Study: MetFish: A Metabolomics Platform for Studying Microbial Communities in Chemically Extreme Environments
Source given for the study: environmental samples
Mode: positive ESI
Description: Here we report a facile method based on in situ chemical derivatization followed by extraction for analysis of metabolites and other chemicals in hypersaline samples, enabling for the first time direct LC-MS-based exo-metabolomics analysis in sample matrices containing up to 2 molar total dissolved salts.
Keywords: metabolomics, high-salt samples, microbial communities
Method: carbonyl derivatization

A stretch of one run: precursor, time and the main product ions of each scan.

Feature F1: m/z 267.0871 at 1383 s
157.0886 88
170.0966 42
171.1041 173
172.0757 74
172.1074 42
174.0911 23
203.0937 21
206.0431 26
207.0502 101
221.0642 60
222.0733 177
223.0776 44
251.0606 999
252.0637 286
253.0562 38
267.0867 219

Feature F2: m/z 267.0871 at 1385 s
157.0885 74
170.0962 36
171.1042 138
172.0757 68
172.1073 42
203.0941 22
207.0502 93
221.0644 58
222.0732 140
223.0773 29
251.0607 999
252.0638 235
253.0539 25
267.0866 149

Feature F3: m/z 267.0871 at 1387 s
157.0887 86
170.0963 32
171.1041 150
172.0754 69
172.1074 36
207.0501 80
221.0643 49
222.0733 144
223.0769 23
251.0607 999
252.0638 267
253.0557 30
267.0867 163

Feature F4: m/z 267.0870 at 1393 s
157.0886 65
170.0965 33
171.1041 125
172.0755 48
172.1072 35
207.0502 69
221.0644 45
222.0732 118
223.0773 27
251.0606 999
252.0638 308
253.0562 32
267.0868 220

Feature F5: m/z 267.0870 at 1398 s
156.0806 23
157.0887 84
170.0964 46
171.1041 130
172.0756 58
172.1077 33
207.0501 52
221.0652 39
222.0733 87
223.0780 23
251.0607 999
252.0638 301
253.0563 35
267.0870 207

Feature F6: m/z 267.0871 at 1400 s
157.0886 64
170.0962 37
171.1041 115
172.0756 48
172.1075 29
207.0502 57
221.0650 40
222.0731 109
223.0771 29
236.0738 21
251.0607 999
252.0638 303
253.0558 31
267.0869 236

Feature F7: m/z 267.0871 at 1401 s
157.0885 60
170.0963 38
171.1041 120
172.0756 44
172.1075 37
207.0498 53
221.0643 33
222.0730 109
223.0775 35
236.0738 24
251.0607 999
252.0637 322
253.0564 46
267.0866 264

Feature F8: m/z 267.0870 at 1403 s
157.0885 62
170.0964 40
171.1041 136
172.0757 50
172.1074 35
207.0502 63
221.0649 44
222.0732 125
223.0775 32
236.0738 32
251.0606 999
252.0638 319
253.0560 43
267.0867 259

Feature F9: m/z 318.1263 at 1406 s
160.0756 22
171.1041 280
172.1080 23
174.0914 48
203.0939 94
204.0472 23
221.0503 130
236.0738 999
237.0769 98
318.1269 54

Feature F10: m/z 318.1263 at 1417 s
160.0751 22
171.1042 241
172.1078 21
174.0910 46
203.0939 92
204.0469 23
219.0708 21
221.0504 119
236.0738 999
237.0768 106
318.1267 62

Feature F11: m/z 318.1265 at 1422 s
160.0759 20
171.1042 264
172.1079 21
174.0913 46
203.0942 92
221.0506 118
236.0740 999
237.0772 95
318.1266 62

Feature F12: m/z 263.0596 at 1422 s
143.0605 41
144.0808 76
145.0759 158
155.0604 25
156.0683 66
171.0913 141
171.1042 268
174.0135 32
174.0913 26
187.0992 21
203.0939 57
204.0476 29
205.0555 247
218.0634 121
219.0711 322
220.0789 999
236.0740 24
249.0816 188

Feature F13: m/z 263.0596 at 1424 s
143.0605 76
144.0807 137
145.0759 292
155.0604 43
156.0683 117
171.0914 244
171.1044 261
174.0132 30
174.0913 26
187.0995 20
202.0684 25
203.0938 54
204.0473 34
205.0555 255
218.0634 127
219.0711 321
220.0789 999
236.0736 21
249.0816 183

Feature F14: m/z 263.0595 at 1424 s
130.0655 20
143.0605 91
144.0808 180
145.0759 349
155.0603 56
156.0682 137
171.0914 316
171.1044 260
172.0950 23
174.0137 23
174.0914 28
202.0683 21
203.0938 49
204.0480 29
205.0555 231
218.0634 124
219.0712 331
220.0789 999
236.0741 27
249.0817 184

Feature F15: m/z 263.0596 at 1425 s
130.0652 21
143.0605 107
144.0808 205
145.0759 441
146.0800 28
155.0602 72
156.0682 189
171.0914 376
171.1044 261
172.0948 31
174.0138 27
174.0916 32
187.0989 21
203.0941 50
204.0476 34
205.0555 260
218.0634 117
219.0711 322
220.0790 999
236.0738 28
249.0816 202

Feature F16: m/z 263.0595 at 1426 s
117.0701 22
130.0654 36
143.0606 180
143.0728 24
144.0807 352
145.0759 759
146.0795 40
154.0652 41
155.0602 118
156.0682 284
157.0717 23
171.0915 664
171.1045 252
172.0947 47
174.0135 35
174.0906 26
203.0939 56
204.0474 28
205.0555 254
218.0633 127
219.0711 344
220.0320 20
220.0789 999
236.0731 30
249.0816 193

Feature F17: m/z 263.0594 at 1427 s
117.0700 37
130.0652 50
143.0604 239
144.0807 404
145.0759 928
146.0799 45
154.0647 44
155.0603 148
156.0682 372
157.0717 29
169.0760 28
171.0915 797
171.1044 259
172.0952 38
174.0132 28
174.0916 30
202.0685 26
203.0941 62
204.0468 30
205.0552 250
218.0633 132
219.0710 338
220.0789 999
236.0736 30
249.0813 192

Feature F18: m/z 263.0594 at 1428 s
117.0699 37
130.0654 43
143.0606 225
143.0727 35
144.0807 458
145.0759 999
146.0798 38
154.0652 45
155.0603 153
156.0681 403
157.0714 29
160.0753 22
169.0759 32
170.0836 22
171.0915 840
171.1045 228
172.0952 53
174.0133 25
203.0947 42
204.0477 41
205.0556 232
218.0633 124
219.0709 276
220.0316 23
220.0789 870
236.0736 27
249.0816 152

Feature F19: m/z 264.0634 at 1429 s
130.0651 22
143.0604 88
144.0807 202
145.0757 379
146.0795 56
155.0600 62
156.0682 163
157.0726 23
171.0915 327
171.1045 258
172.0947 52
174.0910 24
202.0682 21
203.0938 53
204.0476 21
205.0554 257
218.0636 56
219.0710 289
220.0788 999
221.0821 64
236.0737 28
249.0816 189

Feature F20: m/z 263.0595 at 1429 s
117.0699 44
130.0653 58
143.0606 262
143.0724 44
144.0807 476
145.0759 999
146.0799 54
154.0650 45
155.0601 145
156.0682 450
169.0756 28
170.0831 32
171.0912 941
171.1043 228
172.0946 53
174.0132 29
203.0939 44
204.0471 24
205.0553 233
218.0633 122
219.0711 301
220.0789 886
249.0815 151

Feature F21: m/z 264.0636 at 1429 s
117.0698 24
130.0652 24
143.0605 121
144.0808 241
145.0758 479
146.0796 70
154.0652 27
155.0602 82
156.0683 197
157.0714 21
160.0759 23
171.0914 421
171.1044 306
172.0950 77
174.0134 22
174.0915 28
187.0993 28
202.0688 23
203.0938 63
204.0479 46
205.0555 269
218.0634 59
219.0710 307
220.0788 999
221.0820 45
236.0736 29
249.0814 202

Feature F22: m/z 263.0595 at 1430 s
115.0543 22
117.0702 42
118.0655 22
130.0649 50
142.0647 25
143.0604 266
143.0722 34
144.0807 498
145.0759 999
146.0798 47
154.0652 46
155.0603 167
156.0681 440
157.0713 29
169.0758 41
171.0914 883
171.1044 195
172.0950 65
174.0130 23
174.0912 22
203.0942 44
204.0476 28
205.0555 215
218.0633 109
219.0711 270
220.0327 20
220.0789 835
249.0815 193

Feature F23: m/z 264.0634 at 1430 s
130.0650 29
143.0605 132
144.0808 237
145.0758 509
146.0796 66
154.0648 21
155.0602 91
156.0682 228
157.0719 39
171.0915 437
171.1045 296
172.0948 81
174.0136 21
174.0913 28
203.0938 51
204.0481 41
205.0556 241
218.0635 48
219.0711 311
220.0789 999
221.0823 77
236.0742 38
249.0817 180

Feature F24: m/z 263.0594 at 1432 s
117.0700 39
130.0652 59
143.0606 245
143.0725 39
144.0808 440
145.0759 999
146.0798 57
154.0648 52
155.0602 221
156.0682 368
169.0762 41
170.0831 23
171.0914 638
171.1044 214
172.0954 58
174.0138 26
203.0942 46
204.0476 40
205.0555 212
218.0636 65
219.0711 198
220.0788 541
236.0729 27
249.0814 110

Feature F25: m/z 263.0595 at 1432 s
117.0699 35
130.0652 51
143.0606 247
143.0726 38
144.0807 503
145.0759 999
146.0795 59
154.0649 48
155.0603 185
156.0682 435
169.0758 45
171.0912 657
171.1043 214
172.0953 51
174.0130 28
203.0941 53
204.0471 33
205.0552 232
218.0642 67
219.0712 246
220.0790 581
249.0814 140

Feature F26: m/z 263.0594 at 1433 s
117.0703 37
118.0655 21
130.0652 65
142.0649 23
143.0606 258
143.0728 34
144.0808 476
145.0759 999
146.0797 63
154.0649 39
155.0602 212
156.0682 431
157.0717 31
160.0761 24
169.0759 35
171.0915 630
171.1044 201
172.0952 53
174.0133 27
203.0941 48
204.0473 38
205.0555 220
218.0635 70
219.0712 235
220.0789 526
249.0816 125

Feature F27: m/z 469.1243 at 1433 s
58.9304 48
59.0889 49
92.9205 48
157.0881 87
160.0751 51
169.0881 313
170.0962 81
171.1039 999
174.0129 222
174.0909 248
175.0206 55
175.0989 52
186.0917 100
190.0685 52
200.1180 101
203.0940 388
218.0628 241
235.0666 498
252.9340 48
302.9910 51
325.1691 210

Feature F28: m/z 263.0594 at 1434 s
115.0546 22
117.0698 34
118.0653 26
130.0654 66
142.0527 22
143.0606 241
143.0727 37
144.0807 472
145.0759 999
146.0794 61
154.0654 44
155.0602 230
156.0682 414
169.0758 33
171.0915 584
171.1044 201
172.0950 39
174.0132 28
174.0913 22
203.0933 48
204.0478 37
205.0555 211
218.0633 66
219.0710 206
220.0789 504
249.0815 110

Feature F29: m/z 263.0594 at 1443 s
117.0699 38
130.0652 68
143.0604 253
143.0723 40
144.0807 517
145.0759 999
146.0793 54
154.0649 52
155.0604 205
156.0682 445
160.0750 27
169.0758 44
171.0912 686
171.1044 182
172.0951 58
203.0934 33
205.0555 210
218.0635 58
219.0710 211
220.0790 537
249.0814 125

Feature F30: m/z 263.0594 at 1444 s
117.0702 42
130.0651 72
143.0605 251
143.0723 32
144.0808 503
145.0759 999
146.0793 59
154.0652 51
155.0603 190
156.0682 370
160.0756 29
169.0760 52
171.0913 619
171.1044 195
172.0949 47
174.0910 29
203.0941 46
204.0475 31
205.0556 233
218.0633 67
219.0713 225
220.0789 640
249.0819 140
